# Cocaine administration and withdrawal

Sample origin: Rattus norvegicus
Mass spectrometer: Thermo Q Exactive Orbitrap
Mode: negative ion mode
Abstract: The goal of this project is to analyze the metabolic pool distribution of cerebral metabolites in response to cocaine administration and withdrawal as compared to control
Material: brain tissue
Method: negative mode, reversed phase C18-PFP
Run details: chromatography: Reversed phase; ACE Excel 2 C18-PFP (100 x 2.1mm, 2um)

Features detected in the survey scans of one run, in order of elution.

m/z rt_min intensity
778.1 3.65 5.5e3
428.3 3.65 8.4e3
806.1 3.65 7.9e3
243.2 3.66 8.7e3
662.5 3.66 8.3e3
410.3 3.67 3.5e4
857.1 3.67 3.0e4
271.0 3.67 1.1e4
336.2 3.67 7.0e3
984.7 3.67 6.6e3
856.7 3.68 2.4e4
915.8 3.69 2.9e4
903.4 3.69 1.8e4
955.4 3.69 1.2e4
898.6 3.69 1.0e4
927.0 3.69 9.9e3
405.3 3.70 1.6e4
197.1 3.70 7.6e3
781.8 3.70 5.4e3
933.8 3.70 3.3e4
945.5 3.70 9.3e3
581.2 3.70 8.9e3
408.2 3.70 6.8e3
726.7 3.71 3.7e4
853.1 3.71 2.0e4
143.1 3.71 1.7e4
969.1 3.71 1.5e4
694.9 3.71 9.5e3
945.0 3.71 7.3e3
430.4 3.71 6.1e3
682.3 3.72 1.8e4
926.3 3.72 1.5e4
993.9 3.72 7.1e3
896.3 3.72 6.2e3
882.3 3.72 5.5e3
881.6 3.73 3.2e4
621.9 3.73 1.6e4
358.2 3.73 8.7e3
994.5 3.73 7.2e3
777.5 3.74 3.0e4
745.1 3.74 8.2e3
947.9 3.74 7.6e3
463.4 3.74 7.0e3
806.1 3.75 3.5e4
128.1 3.75 6.0e3
589.3 3.75 5.7e3
755.5 3.75 1.4e4
905.2 3.75 1.2e4
283.3 3.75 6.4e3
755.1 3.76 1.0e4
601.0 3.76 1.0e4
905.8 3.76 6.5e3
751.6 3.77 2.7e4
600.8 3.77 9.8e3
956.9 3.77 8.8e3
241.1 3.78 1.7e4
948.6 3.78 5.5e3
802.1 3.79 2.5e4
802.9 3.79 1.4e4
872.1 3.79 1.2e4
641.8 3.79 1.2e4
502.3 3.79 6.5e3
830.8 3.79 2.5e4
973.6 3.79 1.2e4
872.6 3.79 8.8e3
820.5 3.79 8.8e3
198.2 3.79 6.7e3
397.1 3.79 6.3e3
974.3 3.80 1.4e4
979.9 3.80 7.0e3
720.4 3.80 6.9e3
969.2 3.81 1.3e4
454.3 3.81 5.8e3
819.9 3.82 1.6e4
789.5 3.82 6.6e3
657.7 3.83 9.5e3
887.4 3.83 9.4e3
491.6 3.83 7.5e3
532.4 3.84 2.4e4
228.2 3.84 7.2e3
698.3 3.84 2.6e4
931.0 3.84 1.1e4
558.4 3.84 6.6e3
987.8 3.85 2.5e4
601.4 3.85 9.6e3
683.3 3.85 6.6e3
439.2 3.85 6.4e3
281.2 3.86 1.9e4
944.4 3.86 1.2e4
998.4 3.86 1.0e4
494.1 3.86 1.0e4
708.1 3.86 1.0e4
566.4 3.86 5.9e3
364.2 3.87 2.5e4
998.8 3.87 2.2e4
599.0 3.87 2.0e4
609.9 3.88 3.5e4
749.0 3.88 2.6e4
999.1 3.88 1.4e4
570.3 3.88 1.2e4
744.8 3.88 1.1e4
317.1 3.88 7.3e3
993.0 3.88 7.3e3
363.3 3.88 6.8e3
650.6 3.89 3.5e4
346.1 3.89 1.8e4
477.4 3.89 3.1e4
430.3 3.89 1.1e4
499.4 3.89 6.1e3
636.4 3.90 1.2e4
697.9 3.90 1.1e4
493.5 3.90 6.3e3
647.3 3.91 1.4e4
502.3 3.91 5.5e3
597.5 3.92 2.0e4
250.6 3.92 1.9e4
796.9 3.92 7.6e3
350.3 3.92 5.5e3
809.7 3.93 1.6e4
518.3 3.93 1.3e4
373.3 3.93 1.3e4
309.2 3.93 6.8e3
639.5 3.94 1.1e4
483.3 3.94 1.0e4
758.8 3.94 9.4e3
782.0 3.94 6.5e3
781.3 3.94 6.4e3
150.0 3.94 6.3e3
586.1 3.94 7.2e3
544.0 3.95 1.8e4
637.0 3.95 1.6e4
849.4 3.95 1.1e4
853.0 3.95 1.0e4
852.2 3.95 9.7e3
690.4 3.95 7.2e3
810.6 3.95 6.1e3
920.2 3.95 5.5e3
980.8 3.96 2.4e4
732.0 3.96 8.6e3
584.6 3.97 2.5e4
265.1 3.97 1.6e4
629.9 3.97 1.4e4
670.4 3.98 2.7e4
838.1 3.98 2.5e4
991.8 3.98 8.5e3
787.0 3.98 6.5e3
469.2 3.98 6.1e3
242.2 3.99 1.0e4
274.2 3.99 1.5e4
444.3 4.00 1.8e4
298.2 4.00 9.5e3
896.7 4.00 8.4e3
403.3 4.00 6.3e3
863.0 4.01 1.3e4
647.0 4.01 5.8e3
698.4 4.02 6.4e3
766.3 4.03 3.6e4
392.3 4.03 1.3e4
930.9 4.03 1.3e4
850.3 4.03 9.5e3
458.4 4.03 5.7e3
930.4 4.03 2.1e4
574.5 4.03 1.9e4
697.7 4.03 8.7e3
791.5 4.04 1.1e4
780.9 4.04 1.0e4
806.9 4.04 9.2e3
568.1 4.05 8.3e3
777.3 4.05 7.3e3
332.1 4.06 2.9e4
794.6 4.06 2.0e4
442.3 4.06 1.5e4
757.8 4.06 8.2e3
939.9 4.07 7.4e3
215.1 4.07 6.6e3
846.1 4.07 6.0e3
253.1 4.07 1.3e4
845.5 4.07 1.1e4
733.7 4.07 1.0e4
317.2 4.07 8.5e3
979.4 4.07 6.1e3
827.4 4.08 1.5e4
784.4 4.08 7.9e3
410.3 4.08 7.7e3
155.2 4.09 1.6e4
413.3 4.09 8.7e3
822.2 4.09 7.5e3
250.7 4.09 6.2e3
271.3 4.10 1.5e4
983.5 4.10 5.7e3
984.8 4.10 1.2e4
637.2 4.10 7.9e3
571.2 4.10 7.4e3
531.3 4.11 3.0e4
321.2 4.11 1.3e4
401.3 4.11 1.1e4
458.3 4.11 6.6e3
592.9 4.12 1.1e4
930.2 4.12 6.1e3
399.2 4.12 5.5e3
143.1 4.13 2.1e4
838.6 4.13 1.7e4
930.7 4.13 1.3e4
839.3 4.13 1.1e4
145.1 4.13 9.5e3
615.0 4.13 8.7e3
544.3 4.13 6.6e3
274.2 4.13 2.4e4
141.1 4.13 1.5e4
442.3 4.13 9.6e3
819.2 4.13 8.6e3
305.2 4.13 8.0e3
767.5 4.13 7.7e3
681.8 4.13 7.2e3
443.3 4.13 7.1e3
782.4 4.13 7.0e3
629.3 4.13 6.9e3
296.7 4.14 3.1e4
616.2 4.14 1.4e4
700.8 4.14 1.3e4
197.1 4.14 9.9e3
362.3 4.14 7.1e3
628.9 4.14 6.8e3
679.6 4.14 6.6e3
768.5 4.15 1.4e4
294.2 4.15 6.9e3
907.1 4.15 5.9e3
700.5 4.16 8.3e3
410.3 4.17 3.1e4
127.1 4.17 9.2e3
749.4 4.17 8.4e3
949.9 4.17 7.5e3
466.3 4.17 1.5e4
550.3 4.17 7.1e3
503.3 4.17 6.1e3
250.7 4.18 1.5e4
589.3 4.18 1.1e4
502.3 4.18 1.1e4
528.3 4.18 8.3e3
524.2 4.18 5.8e3
484.4 4.19 5.6e3
314.2 4.20 9.7e3
235.2 4.20 7.1e3
356.5 4.20 6.0e3
471.4 4.21 3.4e4
257.3 4.21 1.3e4
493.4 4.21 7.3e3
351.2 4.21 5.7e3
385.1 4.22 1.7e4
468.3 4.22 9.1e3
871.9 4.23 2.0e4
307.2 4.23 7.7e3
681.9 4.23 5.7e3
355.1 4.24 8.1e3
653.5 4.24 5.7e3
436.3 4.24 8.7e3
206.7 4.25 7.7e3
719.7 4.25 6.2e3
602.9 4.27 2.0e4
413.2 4.27 1.2e4
676.7 4.27 8.0e3
357.2 4.28 3.4e4
281.2 4.28 2.6e4
253.1 4.28 7.6e3
987.4 4.28 6.0e3
379.2 4.28 5.5e3
431.2 4.29 1.7e4
549.4 4.31 3.6e4
274.3 4.31 6.7e3
524.2 4.31 6.7e3
571.4 4.31 5.9e3
471.4 4.32 1.2e4
502.3 4.32 5.8e3
347.3 4.32 1.4e4
299.1 4.32 7.7e3
487.3 4.33 1.2e4
404.4 4.33 8.7e3
509.3 4.33 6.5e3
314.1 4.34 1.1e4
423.3 4.35 1.5e4
414.4 4.35 1.4e4
410.2 4.35 1.3e4
397.3 4.35 6.1e3
467.3 4.35 5.8e3
745.0 4.36 1.2e4
227.2 4.36 8.8e3
329.3 4.37 8.9e3
272.8 4.37 6.2e3
351.2 4.38 1.4e4
226.1 4.38 1.2e4
252.1 4.38 1.1e4
242.2 4.38 9.3e3
254.2 4.38 6.8e3
342.1 4.38 6.6e3
373.2 4.38 5.5e3
229.1 4.39 1.5e4
307.2 4.40 3.8e4
391.0 4.40 2.1e4
413.2 4.40 1.3e4
357.3 4.40 9.5e3
206.2 4.40 9.1e3
496.7 4.40 9.0e3
615.3 4.40 5.8e3
637.3 4.40 5.5e3
331.2 4.41 2.5e4
297.3 4.42 1.3e4
955.2 4.43 6.5e3
330.2 4.43 5.4e3
875.3 4.43 7.9e3
970.7 4.44 1.7e4
808.7 4.45 1.0e4
189.1 4.45 7.5e3
493.3 4.46 2.5e4
235.2 4.46 2.4e4
187.1 4.46 1.9e4
466.3 4.46 1.6e4
304.2 4.46 1.3e4
154.1 4.46 9.9e3
188.1 4.46 8.8e3
559.1 4.46 5.7e3
239.1 4.47 8.4e3
338.3 4.47 7.0e3
354.2 4.49 7.0e3
356.5 4.50 9.0e3
954.9 4.51 6.5e3
550.4 4.51 1.0e4
988.7 4.51 7.7e3
449.3 4.51 6.5e3
621.1 4.51 6.3e3
235.3 4.52 3.0e4
515.3 4.52 2.8e4
528.4 4.52 2.5e4
599.0 4.52 1.3e4
263.7 4.52 9.6e3
264.4 4.52 6.2e3
555.3 4.52 6.0e3
424.3 4.53 1.7e4
355.3 4.54 1.8e4
166.1 4.54 1.6e4
392.3 4.54 1.4e4
439.2 4.54 8.1e3
393.3 4.54 6.4e3
461.2 4.54 5.5e3
444.3 4.54 2.8e4
367.2 4.54 1.1e4
281.2 4.54 7.9e3
466.3 4.54 7.5e3
268.1 4.54 6.9e3
341.2 4.56 1.8e4
951.8 4.56 1.7e4
436.2 4.56 1.3e4
761.4 4.56 1.0e4
761.9 4.56 9.1e3
607.4 4.56 7.2e3
425.2 4.56 6.1e3
174.2 4.57 6.9e3
325.2 4.57 5.4e3
211.1 4.58 1.6e4
283.2 4.58 1.1e4
246.1 4.58 1.1e4
215.2 4.58 8.9e3
505.4 4.58 5.4e3
403.3 4.59 8.0e3
307.2 4.60 1.1e4
476.2 4.61 6.6e3
936.0 4.61 1.1e4
250.8 4.61 9.4e3
262.1 4.62 7.8e3
407.3 4.62 6.4e3
419.1 4.62 6.2e3
265.0 4.62 5.5e3
239.2 4.63 3.5e4
209.1 4.63 7.1e3
887.2 4.63 6.9e3
278.2 4.63 6.0e3
621.5 4.64 3.5e4
310.3 4.64 8.7e3
796.3 4.64 6.3e3
187.1 4.64 6.2e3
587.1 4.65 3.4e4
609.3 4.65 1.7e4
398.9 4.65 1.5e4
631.1 4.65 1.2e4
221.2 4.65 7.6e3
504.8 4.65 7.5e3
421.2 4.65 7.3e3
463.4 4.65 6.7e3
413.2 4.65 6.5e3
236.2 4.65 6.3e3
947.5 4.65 6.2e3
755.0 4.65 5.8e3
398.3 4.65 5.7e3
586.9 4.66 2.8e4
299.3 4.66 2.1e4
649.2 4.66 1.1e4
227.2 4.66 9.6e3
671.3 4.66 8.2e3
627.1 4.66 7.5e3
626.5 4.66 5.8e3
901.3 4.66 5.7e3
